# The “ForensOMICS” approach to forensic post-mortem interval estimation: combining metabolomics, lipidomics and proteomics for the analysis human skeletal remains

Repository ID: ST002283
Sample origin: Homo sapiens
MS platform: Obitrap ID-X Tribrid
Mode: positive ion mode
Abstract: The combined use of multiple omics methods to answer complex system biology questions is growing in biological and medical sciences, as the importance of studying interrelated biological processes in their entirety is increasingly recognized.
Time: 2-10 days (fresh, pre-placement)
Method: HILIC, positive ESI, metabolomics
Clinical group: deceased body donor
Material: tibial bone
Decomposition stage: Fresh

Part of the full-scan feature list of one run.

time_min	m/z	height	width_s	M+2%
10.65	258.1092	8.8e4	4	-
10.65	173.4608	8.4e4	3	-
10.65	643.4043	5.5e4	6	-
10.65	513.8874	4.6e4	5	-
10.65	567.3601	4.3e4	3	-
10.65	519.0411	4.0e4	6	-
10.70	303.8828	8.4e4	5	-
10.70	139.9874	8.2e4	5	-
10.70	130.0494	5.0e4	5	-
10.72	147.0759	4.0e4	5	-
10.73	748.5349	6.6e4	3	-
10.74	145.0966	3.1e5	238	-
10.74	285.2025	2.1e5	3	-
10.74	637.9681	1.6e5	111	-
10.74	564.3572	1.3e5	66	-
10.74	166.0527	1.3e5	6	-
10.74	571.9289	1.2e5	32	-
10.74	608.3835	1.0e5	99	-
10.74	858.0992	6.4e4	2	-
10.74	538.0092	6.2e4	2	-
10.74	835.5840	5.8e4	11	-
10.74	777.5425	5.8e4	4	-
10.74	173.4593	5.8e4	2	-
10.74	552.3505	5.4e4	5	-
10.74	557.9134	5.1e4	29	-
10.74	599.3782	4.9e4	13	-
10.74	592.7526	4.6e4	4	-
10.74	814.5735	4.6e4	4	-
10.74	549.0611	4.6e4	3	-
10.74	550.4183	4.6e4	2	-
10.74	901.6228	4.4e4	6	-
10.74	508.3242	4.2e4	9	-
10.74	880.1112	4.2e4	4	-
10.74	169.1694	3.9e4	3	-
10.75	184.9849	2.3e5	6	-
10.75	143.9585	9.8e4	6	-
10.75	306.8924	7.6e4	9	-
10.75	140.9952	7.6e4	6	-
10.75	186.9804	7.2e4	6	-
10.75	161.9690	5.1e4	6	-
10.75	141.9829	4.5e4	6	-
10.77	202.1908	5.1e4	3	-
10.81	494.8106	2.6e5	3	-
10.81	303.8829	1.9e5	2	-
10.81	471.7948	1.5e5	3	-
10.83	483.3754	5.4e4	5	-
10.83	578.0769	5.4e4	8	-
10.83	423.2743	4.6e4	3	-
10.85	558.2655	5.2e4	5	-
10.88	118.0858	3.2e5	7	-
10.88	202.1656	1.1e5	3	-
10.88	538.0098	4.7e4	5	-
10.89	401.2613	5.2e4	81	-
10.94	161.9691	7.7e4	4	-
10.94	118.0858	3.6e5	20	-
10.95	357.2490	4.1e4	5	-
11.00	709.4438	4.3e4	6	-
11.01	433.2829	4.9e4	74	-
11.01	572.4307	4.9e4	13	-
11.01	389.2570	4.0e4	41	-
11.03	659.4797	2.7e5	35	-
11.03	593.4405	2.4e5	32	-
11.03	703.5056	2.4e5	38	-
11.03	725.5189	2.2e5	9	-
11.03	747.5319	2.0e5	13	-
11.03	549.4144	1.8e5	9	-
11.03	711.5032	1.8e5	3	-
11.03	579.4247	1.6e5	5	-
11.03	453.7841	1.5e5	4	-
11.03	667.4772	1.5e5	5	-
11.03	557.4117	1.5e5	4	-
11.03	689.4899	1.4e5	6	-
11.03	601.4379	1.4e5	8	-
11.03	791.5577	1.4e5	5	-
11.03	527.4012	1.3e5	111	-
11.03	505.3886	1.3e5	4	-
11.03	770.0463	1.2e5	15	-
11.03	733.5161	1.1e5	7	-
11.03	512.8208	1.1e5	4	-
11.03	535.3988	1.0e5	4	-
11.03	587.7374	9.8e4	5	-
11.03	513.3857	8.3e4	8	-
11.03	533.7161	6.0e4	5	-
11.03	577.7425	6.0e4	4	-
11.03	491.3730	5.8e4	5	-
11.03	145.9539	5.5e4	4	-
11.03	778.0437	5.4e4	13	-
11.03	548.7264	5.4e4	12	-
11.03	563.0669	5.3e4	12	-
11.03	835.5835	5.2e4	10	-
11.03	858.0984	5.0e4	9	-
11.03	488.8211	4.7e4	4	-
11.03	624.4541	4.3e4	4	-
11.04	471.7945	3.4e5	2	-
11.04	184.9849	2.9e5	5	44
11.04	303.8828	2.2e5	3	-
11.04	139.9874	1.8e5	3	-
11.04	470.8106	1.5e5	3	-
11.04	143.9585	1.4e5	4	-
11.04	570.7109	1.3e5	4	-
